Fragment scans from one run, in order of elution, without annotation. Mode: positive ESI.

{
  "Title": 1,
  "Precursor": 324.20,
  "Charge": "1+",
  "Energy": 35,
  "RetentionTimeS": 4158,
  "peakList": [[132.02,0.013],[133.01,0.013],[150.95,0.147],[212.00,0.026],[260.22,0.030],[268.13,1.000],[278.24,0.281],[306.06,0.196]]
}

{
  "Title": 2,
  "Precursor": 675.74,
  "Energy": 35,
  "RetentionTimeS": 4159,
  "peakList": [[233.34,0.131],[302.41,0.152],[361.88,0.239],[370.05,0.234],[371.14,0.221],[463.40,0.122],[469.13,0.143],[486.06,0.119],[518.49,0.337],[543.28,0.310],[555.15,0.229],[559.39,0.166],[570.07,0.233],[577.27,0.239],[616.40,0.169],[626.11,0.114],[628.75,0.376],[634.16,0.286],[647.16,0.333],[657.72,1.000],[658.42,0.594],[659.40,0.429]]
}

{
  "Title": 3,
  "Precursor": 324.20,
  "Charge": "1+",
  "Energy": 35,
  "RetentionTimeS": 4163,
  "peakList": [[132.01,0.013],[151.05,0.102],[212.09,0.036],[260.08,0.023],[268.11,1.000],[278.11,0.203],[305.57,0.026],[306.23,0.118]]
}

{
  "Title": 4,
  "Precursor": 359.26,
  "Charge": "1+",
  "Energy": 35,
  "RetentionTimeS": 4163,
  "peakList": [[148.98,0.015],[151.09,0.016],[191.87,0.021],[205.12,0.029],[238.75,0.028],[247.12,0.026],[251.29,0.085],[254.65,0.020],[255.33,0.013],[265.28,0.050],[270.88,0.023],[285.17,0.014],[296.34,0.014],[303.13,0.018],[313.04,0.025],[315.35,0.027],[316.02,0.015],[323.19,0.123],[329.49,0.028],[331.17,0.014],[341.14,1.000],[341.96,0.040]]
}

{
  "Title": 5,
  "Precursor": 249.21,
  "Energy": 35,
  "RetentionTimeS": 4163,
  "peakList": [[100.88,0.043],[114.86,0.298],[116.83,0.113],[132.87,0.023],[136.93,0.020],[148.74,0.011],[161.01,0.011],[166.91,0.013],[172.99,1.000],[174.37,0.020],[175.09,0.077],[188.93,0.024],[190.80,0.024],[193.11,0.045],[204.95,0.013],[206.10,0.015],[207.90,0.012],[212.96,0.013],[221.15,0.088],[231.06,0.123],[240.34,0.017]]
}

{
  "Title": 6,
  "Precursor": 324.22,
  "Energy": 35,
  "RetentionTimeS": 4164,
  "peakList": [[132.99,0.013],[151.04,0.113],[212.07,0.036],[260.13,0.021],[268.08,1.000],[278.13,0.194],[306.12,0.141]]
}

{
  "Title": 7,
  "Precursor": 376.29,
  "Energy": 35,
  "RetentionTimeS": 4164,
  "peakList": [[131.91,0.105],[233.20,0.102],[245.92,0.074],[247.29,0.074],[249.14,0.197],[252.17,0.079],[268.38,0.089],[296.28,0.092],[300.46,0.142],[305.41,0.133],[313.11,0.151],[327.19,0.248],[329.68,0.086],[330.93,0.196],[332.28,0.076],[333.32,0.079],[335.13,0.203],[340.27,0.140],[341.18,0.946],[357.64,0.086],[358.40,1.000],[359.09,0.479]]
}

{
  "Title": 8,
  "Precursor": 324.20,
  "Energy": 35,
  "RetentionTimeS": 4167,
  "peakList": [[151.04,0.069],[212.08,0.041],[260.18,0.012],[268.11,1.000],[278.21,0.121],[306.07,0.091]]
}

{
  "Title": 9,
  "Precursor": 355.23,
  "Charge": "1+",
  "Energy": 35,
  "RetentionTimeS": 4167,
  "peakList": [[145.14,0.012],[147.05,0.014],[159.04,0.012],[188.91,0.010],[225.04,0.020],[237.18,0.013],[239.32,0.016],[243.29,0.032],[253.00,0.013],[261.30,0.021],[267.08,0.018],[295.25,0.016],[297.10,0.013],[309.21,0.013],[313.74,0.270],[319.21,0.033],[324.24,0.024],[327.20,0.023],[331.61,0.041],[337.21,1.000],[338.17,0.012],[346.12,0.017]]
}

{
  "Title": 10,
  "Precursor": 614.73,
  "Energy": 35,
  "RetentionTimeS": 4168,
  "peakList": [[269.93,0.173],[279.25,0.205],[284.12,0.174],[350.43,0.224],[353.69,0.204],[356.72,0.156],[367.49,0.277],[413.20,0.294],[428.60,0.238],[435.52,0.195],[442.50,0.315],[449.26,0.401],[483.28,0.199],[561.28,0.167],[568.21,0.216],[571.23,0.733],[576.86,0.448],[578.81,0.392],[586.34,0.253],[596.42,1.000],[597.54,0.262],[605.67,0.307]]
}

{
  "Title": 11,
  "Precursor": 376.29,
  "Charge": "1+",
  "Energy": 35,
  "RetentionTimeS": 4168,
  "peakList": [[122.87,0.089],[141.08,0.063],[151.02,0.140],[170.97,0.053],[181.06,0.078],[182.93,0.100],[197.07,0.052],[223.21,0.070],[226.08,0.433],[230.99,0.052],[259.09,0.053],[269.20,0.066],[271.08,0.076],[286.63,0.140],[313.04,0.258],[327.32,0.124],[330.19,0.166],[341.23,0.779],[344.92,0.073],[353.06,0.057],[358.17,1.000],[359.17,0.542]]
}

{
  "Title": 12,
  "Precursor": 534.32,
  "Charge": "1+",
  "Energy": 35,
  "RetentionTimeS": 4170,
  "peakList": [[183.99,0.645],[258.10,0.018],[359.10,0.013],[393.76,0.014],[436.29,0.010],[454.46,0.012],[460.22,0.013],[473.48,0.035],[494.15,0.014],[516.28,1.000],[517.11,0.010]]
}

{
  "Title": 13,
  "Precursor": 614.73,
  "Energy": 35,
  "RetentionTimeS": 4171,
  "peakList": [[204.12,0.182],[253.21,0.103],[269.99,0.170],[356.01,0.112],[361.22,0.276],[377.19,0.096],[381.00,0.103],[383.35,0.284],[481.54,0.382],[489.37,0.339],[494.15,0.106],[508.51,0.176],[511.93,0.089],[517.31,0.090],[543.25,0.172],[555.30,0.225],[570.88,0.311],[579.02,0.353],[595.01,0.174],[596.31,1.000],[597.04,0.186],[598.05,0.281]]
}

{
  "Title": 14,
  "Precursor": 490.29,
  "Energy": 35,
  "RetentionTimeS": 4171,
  "peakList": [[165.60,0.011],[184.01,0.592],[203.23,0.014],[239.23,0.015],[341.97,0.015],[355.23,0.014],[362.99,0.011],[372.86,0.014],[375.33,0.012],[392.49,0.022],[402.12,0.011],[403.82,0.010],[417.87,0.012],[419.38,0.040],[427.64,0.027],[428.91,0.018],[445.26,0.012],[449.31,0.016],[451.41,0.011],[454.53,0.012],[459.71,0.015],[472.36,1.000]]
}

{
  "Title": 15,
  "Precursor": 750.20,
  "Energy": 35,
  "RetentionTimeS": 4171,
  "peakList": [[309.27,0.532],[337.20,0.645],[349.24,0.514],[419.21,0.661],[461.25,0.742],[493.89,0.355],[516.79,0.332],[527.39,0.602],[587.39,0.618],[614.89,0.679],[636.60,0.385],[651.56,0.485],[671.46,0.381],[685.55,0.349],[686.47,0.398],[703.90,0.308],[705.54,0.482],[713.46,0.433],[714.07,0.565],[726.41,0.354],[731.78,1.000],[732.57,0.655]]
}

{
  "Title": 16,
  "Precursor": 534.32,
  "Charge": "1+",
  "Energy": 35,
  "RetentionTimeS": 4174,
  "peakList": [[184.02,0.619],[391.20,0.011],[472.21,0.011],[486.67,0.012],[497.98,0.011],[516.40,1.000]]
}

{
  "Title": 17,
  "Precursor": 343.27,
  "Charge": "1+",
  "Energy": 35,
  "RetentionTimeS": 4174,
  "peakList": [[159.00,0.011],[307.17,0.041],[325.21,1.000]]
}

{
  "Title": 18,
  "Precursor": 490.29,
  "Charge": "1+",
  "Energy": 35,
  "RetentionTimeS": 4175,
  "peakList": [[183.99,0.326],[441.10,0.010],[443.80,0.011],[472.27,1.000]]
}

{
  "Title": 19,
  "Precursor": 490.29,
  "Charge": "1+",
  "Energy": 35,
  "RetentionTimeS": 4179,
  "peakList": [[183.93,0.353],[472.28,1.000]]
}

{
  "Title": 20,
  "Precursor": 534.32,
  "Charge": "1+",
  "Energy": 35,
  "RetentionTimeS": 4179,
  "peakList": [[183.94,0.749],[516.38,1.000]]
}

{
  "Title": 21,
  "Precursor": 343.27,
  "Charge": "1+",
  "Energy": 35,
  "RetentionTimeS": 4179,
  "peakList": [[247.21,0.019],[307.24,0.032],[325.22,1.000]]
}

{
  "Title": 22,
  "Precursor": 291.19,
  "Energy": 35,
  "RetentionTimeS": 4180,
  "peakList": [[106.92,0.084],[123.06,0.078],[147.08,0.137],[161.04,0.113],[171.07,0.069],[173.02,0.106],[179.10,0.151],[185.00,0.087],[187.17,0.096],[189.04,0.228],[199.03,0.110],[203.09,0.126],[213.15,0.127],[215.04,0.188],[217.11,0.070],[227.24,0.101],[231.13,0.487],[233.14,0.083],[245.11,0.096],[255.22,0.155],[263.12,0.084],[273.14,1.000]]
}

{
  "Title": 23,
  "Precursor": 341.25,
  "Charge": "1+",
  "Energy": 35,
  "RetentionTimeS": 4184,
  "peakList": [[247.23,0.013],[307.21,0.036],[325.24,1.000]]
}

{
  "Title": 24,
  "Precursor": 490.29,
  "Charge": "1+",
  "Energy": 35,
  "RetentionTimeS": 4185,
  "peakList": [[183.96,0.325],[184.99,0.083],[209.04,0.011],[240.93,0.015],[391.23,0.012],[464.27,0.013],[472.35,0.063],[473.32,1.000],[474.33,0.016],[482.85,0.015],[484.97,0.011]]
}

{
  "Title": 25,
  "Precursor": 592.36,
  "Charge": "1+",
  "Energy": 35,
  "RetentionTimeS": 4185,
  "peakList": [[185.03,0.016],[198.90,0.015],[291.55,0.015],[300.14,0.025],[365.14,0.017],[421.47,0.015],[432.38,0.068],[453.24,0.015],[458.33,0.035],[467.38,0.016],[475.32,0.015],[494.28,0.028],[495.35,0.024],[500.88,0.016],[502.31,0.018],[513.37,0.034],[528.40,0.026],[537.27,0.026],[547.01,0.018],[556.45,0.080],[574.25,1.000],[575.21,0.051]]
}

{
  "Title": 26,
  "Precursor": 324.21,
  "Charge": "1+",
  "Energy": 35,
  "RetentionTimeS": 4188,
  "peakList": [[212.08,0.025],[268.10,1.000],[306.25,0.016]]
}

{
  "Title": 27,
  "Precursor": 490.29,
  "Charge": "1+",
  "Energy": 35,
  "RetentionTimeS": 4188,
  "peakList": [[183.96,0.333],[185.04,0.096],[237.37,0.025],[271.21,0.015],[275.05,0.012],[277.20,0.016],[307.95,0.015],[319.31,0.010],[343.03,0.014],[361.13,0.017],[378.50,0.010],[393.50,0.024],[417.40,0.013],[419.07,0.011],[472.67,0.124],[473.42,1.000]]
}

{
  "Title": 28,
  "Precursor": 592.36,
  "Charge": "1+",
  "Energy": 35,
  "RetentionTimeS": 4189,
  "peakList": [[220.85,0.023],[224.16,0.018],[253.13,0.020],[307.20,0.027],[309.49,0.023],[365.37,0.021],[399.09,0.016],[405.06,0.041],[436.26,0.017],[458.27,0.018],[462.31,0.030],[465.98,0.026],[489.44,0.033],[490.32,0.018],[517.99,0.024],[520.47,0.022],[533.65,0.043],[545.82,0.018],[548.06,0.024],[560.07,0.016],[563.40,0.036],[574.28,1.000]]
}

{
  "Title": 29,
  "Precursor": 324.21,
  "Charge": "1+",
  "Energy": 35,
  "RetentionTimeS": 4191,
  "peakList": [[211.98,0.041],[268.09,1.000],[306.24,0.015]]
}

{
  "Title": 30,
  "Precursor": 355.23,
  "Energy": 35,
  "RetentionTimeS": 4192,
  "peakList": [[207.01,0.012],[211.10,0.016],[225.12,0.016],[226.98,0.011],[239.13,0.017],[240.24,0.035],[243.34,0.028],[261.36,0.028],[264.93,0.023],[267.21,0.018],[283.15,0.013],[295.26,0.039],[296.24,0.608],[297.05,0.012],[309.25,0.021],[313.77,0.310],[319.11,0.020],[323.21,0.027],[327.30,0.017],[331.42,0.034],[337.28,1.000],[338.29,0.019]]
}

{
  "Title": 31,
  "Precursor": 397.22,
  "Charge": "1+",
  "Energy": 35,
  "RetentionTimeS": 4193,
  "peakList": [[165.15,0.031],[184.01,0.030],[239.14,0.018],[241.13,0.035],[253.51,0.022],[269.30,0.019],[271.18,0.037],[272.61,0.017],[276.28,0.447],[277.20,0.149],[289.01,0.026],[293.23,0.030],[297.25,0.030],[299.44,0.030],[301.33,0.022],[303.19,0.018],[311.22,0.024],[337.37,0.038],[339.16,0.051],[376.09,0.021],[379.19,1.000],[380.30,0.100]]
}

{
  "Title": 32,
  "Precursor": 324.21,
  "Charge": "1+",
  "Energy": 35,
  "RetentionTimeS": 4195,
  "peakList": [[212.01,0.034],[268.13,1.000],[306.24,0.019]]
}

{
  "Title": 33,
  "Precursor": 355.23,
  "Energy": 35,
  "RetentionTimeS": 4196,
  "peakList": [[187.14,0.021],[189.02,0.014],[195.13,0.012],[197.17,0.016],[211.03,0.016],[227.18,0.012],[237.09,0.012],[239.24,0.016],[240.20,0.037],[243.14,0.018],[264.74,0.016],[266.99,0.031],[269.26,0.012],[295.55,0.036],[296.37,0.495],[309.02,0.027],[313.81,0.305],[319.26,0.037],[327.32,0.015],[331.43,0.025],[337.26,1.000],[339.81,0.012]]
}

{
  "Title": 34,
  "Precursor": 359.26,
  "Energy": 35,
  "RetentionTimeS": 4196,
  "peakList": [[132.96,0.025],[148.97,0.026],[233.08,0.021],[241.21,0.019],[246.97,0.015],[247.57,0.022],[251.36,0.046],[254.11,0.015],[256.92,0.021],[265.23,0.041],[271.06,0.048],[275.94,0.016],[285.44,0.017],[296.10,0.018],[299.37,0.028],[313.08,0.078],[315.23,0.017],[317.71,0.033],[323.21,0.168],[335.97,0.030],[341.20,1.000],[342.11,0.023]]
}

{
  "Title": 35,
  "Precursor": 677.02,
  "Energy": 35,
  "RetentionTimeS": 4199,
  "peakList": [[241.30,0.183],[285.27,0.213],[309.96,0.122],[377.25,0.117],[435.29,0.406],[487.57,0.105],[502.22,0.172],[519.73,0.123],[529.25,0.256],[551.14,0.122],[558.39,0.225],[562.16,0.238],[579.43,0.144],[613.16,0.151],[624.31,0.129],[631.21,0.272],[635.44,0.345],[640.60,0.145],[645.76,0.222],[658.38,0.144],[659.32,1.000],[660.00,0.128]]
}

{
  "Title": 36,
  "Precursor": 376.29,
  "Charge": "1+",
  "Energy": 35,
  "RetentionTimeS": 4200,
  "peakList": [[151.03,0.220],[223.14,0.091],[226.03,0.357],[227.44,0.093],[231.09,0.082],[255.33,0.089],[260.12,0.109],[275.56,0.087],[284.74,0.084],[291.54,0.101],[313.14,0.419],[321.45,0.126],[327.32,0.216],[330.21,0.106],[334.93,0.161],[336.22,0.089],[340.45,0.107],[341.32,0.726],[348.04,0.107],[358.16,1.000],[358.89,0.855],[359.55,0.087]]
}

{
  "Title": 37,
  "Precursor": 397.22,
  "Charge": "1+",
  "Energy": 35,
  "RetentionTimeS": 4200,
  "peakList": [[161.04,0.015],[165.07,0.017],[209.11,0.015],[212.94,0.023],[225.08,0.016],[239.10,0.015],[255.15,0.035],[271.40,0.028],[276.25,0.091],[277.30,0.038],[278.02,0.039],[285.16,0.021],[300.15,0.015],[303.37,0.022],[311.18,0.016],[323.00,0.022],[337.41,0.025],[338.87,0.079],[351.21,0.036],[361.48,0.025],[379.17,1.000],[380.36,0.053]]
}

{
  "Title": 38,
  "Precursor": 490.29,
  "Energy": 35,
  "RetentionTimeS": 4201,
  "peakList": [[152.97,0.020],[184.02,0.350],[310.08,0.021],[324.04,0.012],[334.41,0.015],[341.35,0.010],[363.20,0.013],[363.97,0.016],[373.21,0.018],[392.32,0.012],[400.47,0.055],[414.63,0.017],[430.69,0.020],[431.48,0.044],[443.93,0.032],[448.70,0.032],[449.44,0.015],[472.30,1.000],[480.85,0.041],[481.71,0.021],[482.36,0.047],[490.08,0.012]]
}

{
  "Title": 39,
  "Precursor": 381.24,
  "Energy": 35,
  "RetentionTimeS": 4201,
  "peakList": [[200.96,0.016],[209.12,0.030],[210.73,0.013],[224.07,0.017],[239.06,0.018],[258.01,0.015],[261.11,0.017],[265.06,0.017],[293.14,0.071],[301.43,0.013],[307.26,0.025],[309.18,0.026],[319.08,0.026],[321.25,0.040],[323.16,0.038],[335.31,0.041],[336.52,0.014],[339.82,0.025],[345.27,0.025],[353.52,0.046],[363.18,1.000],[364.19,0.058]]
}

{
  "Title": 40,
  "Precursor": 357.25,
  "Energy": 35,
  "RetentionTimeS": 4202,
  "peakList": [[118.98,0.012],[121.21,0.016],[161.14,0.017],[185.10,0.014],[200.77,0.012],[222.14,0.012],[223.07,0.011],[241.15,0.016],[245.22,0.040],[255.17,0.011],[263.23,0.057],[268.01,0.010],[269.20,0.036],[283.14,0.015],[293.37,0.014],[296.26,0.021],[297.17,0.021],[311.07,0.021],[315.69,0.056],[321.18,0.091],[326.12,0.031],[339.18,1.000]]
}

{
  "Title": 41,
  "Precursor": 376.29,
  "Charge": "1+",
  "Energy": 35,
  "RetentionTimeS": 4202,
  "peakList": [[125.08,0.083],[173.98,0.133],[182.78,0.064],[187.00,0.111],[211.14,0.107],[220.04,0.151],[224.85,0.135],[225.99,0.114],[277.20,0.068],[289.25,0.132],[291.95,0.072],[327.04,0.164],[334.66,0.210],[340.90,0.574],[341.74,0.064],[343.05,0.081],[351.99,0.097],[357.66,0.132],[358.46,1.000],[359.23,0.566],[366.68,0.156],[367.89,0.113]]
}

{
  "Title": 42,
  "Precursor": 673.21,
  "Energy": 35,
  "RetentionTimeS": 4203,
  "peakList": [[216.12,0.375],[365.01,0.733],[366.42,0.414],[397.07,0.538],[451.89,0.407],[465.14,0.349],[477.05,0.323],[497.22,0.699],[526.24,0.338],[533.60,0.493],[565.27,0.348],[568.47,0.375],[582.32,0.555],[600.87,0.622],[613.52,0.323],[618.54,0.990],[636.55,0.906],[637.95,0.389],[640.88,0.362],[654.27,0.720],[655.21,1.000],[656.47,0.660]]
}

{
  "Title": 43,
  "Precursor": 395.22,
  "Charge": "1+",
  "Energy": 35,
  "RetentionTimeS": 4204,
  "peakList": [[198.98,0.025],[216.04,0.033],[237.11,0.024],[241.28,0.035],[251.30,0.024],[253.35,0.038],[255.05,0.038],[269.08,0.023],[276.22,0.034],[277.31,0.066],[293.19,0.031],[299.27,0.045],[309.20,0.050],[337.13,0.045],[339.29,0.048],[351.20,0.031],[355.52,0.044],[361.00,0.084],[378.25,0.093],[379.23,1.000],[380.24,0.068],[388.01,0.023]]
}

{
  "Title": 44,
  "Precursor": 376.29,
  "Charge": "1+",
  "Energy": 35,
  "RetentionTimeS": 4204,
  "peakList": [[112.97,0.100],[180.16,0.119],[181.06,0.077],[225.90,0.127],[249.09,0.120],[251.20,0.085],[258.95,0.091],[266.28,0.083],[305.24,0.113],[306.18,0.122],[309.24,0.091],[313.06,0.277],[327.35,0.330],[330.13,0.081],[332.79,0.104],[334.54,0.201],[335.24,0.099],[340.71,0.688],[341.40,0.177],[358.03,0.324],[358.93,1.000],[359.73,0.101]]
}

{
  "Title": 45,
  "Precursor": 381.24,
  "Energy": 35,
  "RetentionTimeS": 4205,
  "peakList": [[124.99,0.011],[197.06,0.018],[228.37,0.010],[229.04,0.012],[239.08,0.014],[250.98,0.010],[265.10,0.017],[281.19,0.025],[288.28,0.014],[293.05,0.013],[305.20,0.028],[321.22,0.020],[323.09,0.017],[325.58,0.026],[327.10,0.014],[328.28,0.011],[330.44,0.011],[335.19,0.042],[345.21,0.024],[362.22,0.022],[363.30,1.000]]
}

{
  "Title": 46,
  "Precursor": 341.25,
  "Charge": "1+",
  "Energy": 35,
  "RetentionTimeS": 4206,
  "peakList": [[247.16,0.011],[307.16,0.038],[325.21,1.000]]
}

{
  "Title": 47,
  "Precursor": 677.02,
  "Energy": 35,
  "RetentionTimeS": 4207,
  "peakList": [[325.60,0.312],[346.24,0.216],[420.17,0.334],[442.19,0.335],[493.18,0.534],[504.32,0.372],[517.41,0.280],[557.41,0.333],[559.80,0.275],[565.05,0.674],[576.95,0.265],[587.62,0.255],[596.21,0.422],[597.24,0.208],[602.41,0.221],[615.21,0.283],[623.48,0.599],[637.28,0.571],[640.25,0.746],[646.73,1.000],[649.16,0.245],[658.31,0.500]]
}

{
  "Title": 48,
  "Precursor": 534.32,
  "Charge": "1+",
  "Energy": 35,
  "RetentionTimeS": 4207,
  "peakList": [[183.98,0.181],[219.30,0.010],[268.99,0.011],[295.03,0.014],[397.18,0.011],[420.31,0.017],[466.91,0.011],[475.20,0.014],[485.18,0.012],[488.00,0.020],[504.18,0.016],[506.79,0.014],[516.34,1.000]]
}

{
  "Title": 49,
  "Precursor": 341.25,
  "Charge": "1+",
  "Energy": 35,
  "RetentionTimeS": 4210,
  "peakList": [[247.21,0.010],[307.21,0.042],[325.25,1.000]]
}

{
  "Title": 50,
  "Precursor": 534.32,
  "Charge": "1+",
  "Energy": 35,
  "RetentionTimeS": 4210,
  "peakList": [[184.01,0.234],[466.74,0.014],[507.27,0.017],[516.33,1.000],[517.27,0.014]]
}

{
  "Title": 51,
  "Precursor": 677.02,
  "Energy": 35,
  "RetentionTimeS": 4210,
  "peakList": [[291.52,0.450],[313.05,0.842],[369.23,0.644],[401.97,0.599],[412.72,0.498],[414.65,0.830],[446.39,0.581],[479.26,0.485],[497.11,0.419],[498.37,0.433],[518.71,0.756],[524.54,0.480],[571.77,0.450],[575.43,0.402],[579.43,0.677],[581.36,0.643],[587.01,1.000],[629.98,0.639],[642.93,0.386],[657.14,0.482],[658.10,0.930],[663.74,0.409]]
}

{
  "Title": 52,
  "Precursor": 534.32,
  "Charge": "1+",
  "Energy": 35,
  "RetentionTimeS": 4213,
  "peakList": [[184.00,0.243],[359.47,0.010],[516.38,1.000]]
}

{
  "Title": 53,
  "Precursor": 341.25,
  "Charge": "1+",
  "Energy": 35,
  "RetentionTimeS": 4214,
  "peakList": [[247.19,0.016],[299.29,0.020],[307.28,0.052],[325.17,1.000]]
}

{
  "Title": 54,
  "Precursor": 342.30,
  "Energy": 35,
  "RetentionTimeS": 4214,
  "peakList": [[121.01,0.022],[136.02,0.012],[148.99,0.015],[217.20,0.015],[248.19,0.023],[280.34,0.116],[282.44,0.013],[293.21,0.020],[296.15,0.016],[298.22,0.275],[306.24,0.031],[307.20,0.020],[324.21,1.000],[325.08,0.061],[327.13,0.012],[332.88,0.016]]
}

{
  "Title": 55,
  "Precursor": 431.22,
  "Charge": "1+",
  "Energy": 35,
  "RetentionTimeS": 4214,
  "peakList": [[159.01,0.016],[161.12,0.020],[173.22,0.013],[175.08,0.021],[184.92,0.013],[231.21,0.029],[241.10,0.200],[243.35,0.019],[259.15,0.480],[315.11,0.024],[333.25,1.000],[372.40,0.013],[385.13,0.044],[392.96,0.040],[395.48,0.012],[399.39,0.017],[402.51,0.015],[412.58,0.016],[413.30,0.243],[414.26,0.020],[415.53,0.026],[421.88,0.014]]
}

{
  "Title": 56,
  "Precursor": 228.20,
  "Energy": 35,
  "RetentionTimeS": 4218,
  "peakList": [[80.90,0.012],[94.89,0.040],[96.95,0.033],[108.94,0.036],[110.94,0.017],[112.91,0.014],[119.01,0.019],[121.01,0.011],[127.04,0.011],[128.90,0.020],[133.04,0.023],[135.04,0.011],[137.04,0.012],[147.06,0.031],[151.03,0.035],[155.03,0.018],[175.01,0.598],[182.09,0.020],[186.92,0.010],[193.05,1.000],[210.09,0.464],[211.12,0.742]]
}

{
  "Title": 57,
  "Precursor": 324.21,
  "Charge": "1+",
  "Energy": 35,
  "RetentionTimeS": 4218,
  "peakList": [[212.10,0.033],[268.13,1.000],[306.26,0.018]]
}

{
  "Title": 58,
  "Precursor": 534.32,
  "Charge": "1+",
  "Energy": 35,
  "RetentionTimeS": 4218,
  "peakList": [[184.02,0.226],[228.98,0.015],[262.76,0.017],[326.79,0.010],[372.90,0.022],[415.29,0.014],[431.41,0.016],[441.39,0.012],[462.05,0.015],[477.30,0.027],[480.98,0.014],[481.95,0.019],[491.21,0.010],[516.42,0.082],[517.45,1.000]]
}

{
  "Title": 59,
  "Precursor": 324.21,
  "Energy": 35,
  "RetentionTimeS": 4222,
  "peakList": [[212.01,0.032],[268.11,1.000],[306.04,0.036]]
}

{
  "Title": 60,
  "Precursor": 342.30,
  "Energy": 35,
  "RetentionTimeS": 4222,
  "peakList": [[108.97,0.013],[121.03,0.012],[148.37,0.016],[161.01,0.012],[174.92,0.014],[232.10,0.018],[240.97,0.016],[246.08,0.012],[247.28,0.015],[248.26,0.020],[263.24,0.012],[280.23,0.066],[284.21,0.012],[293.21,0.018],[298.19,0.140],[306.28,0.042],[307.11,0.028],[311.27,0.014],[314.27,0.014],[324.24,1.000],[325.14,0.061],[342.11,0.022]]
}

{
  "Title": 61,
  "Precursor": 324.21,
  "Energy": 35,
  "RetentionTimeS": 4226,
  "peakList": [[212.06,0.028],[268.09,1.000],[305.67,0.012],[306.30,0.030],[307.34,0.013]]
}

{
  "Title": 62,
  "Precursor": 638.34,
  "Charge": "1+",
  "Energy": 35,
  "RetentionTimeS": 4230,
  "peakList": [[220.00,0.305],[250.11,0.034],[268.10,0.071],[286.07,0.331],[304.12,0.374],[335.29,0.227],[344.95,0.021],[431.30,0.027],[464.70,0.033],[517.12,0.031],[521.24,0.023],[534.83,0.133],[542.36,0.023],[549.94,0.016],[554.18,0.397],[584.09,0.028],[591.44,0.018],[602.12,0.410],[603.19,0.092],[606.18,0.020],[620.20,1.000],[620.99,0.375]]
}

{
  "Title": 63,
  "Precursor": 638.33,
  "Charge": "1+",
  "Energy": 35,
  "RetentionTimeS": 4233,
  "peakList": [[219.94,0.275],[250.07,0.041],[266.20,0.015],[268.05,0.099],[286.01,0.289],[304.09,0.254],[335.28,0.250],[345.01,0.035],[460.03,0.017],[516.96,0.054],[534.90,0.090],[536.33,0.039],[540.10,0.014],[554.21,0.362],[566.20,0.032],[592.63,0.025],[602.06,0.259],[602.75,0.030],[616.32,0.015],[620.22,1.000],[620.96,0.314],[638.42,0.018]]
}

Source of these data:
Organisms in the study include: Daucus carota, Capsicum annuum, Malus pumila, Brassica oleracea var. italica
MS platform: LTQ-FT (Thermo Fisher Scientific)
Sample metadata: tissue: shoot; isolate: KDRI2022_SE62_KP005; organism: Brassica rapa var. pekinensis
Title: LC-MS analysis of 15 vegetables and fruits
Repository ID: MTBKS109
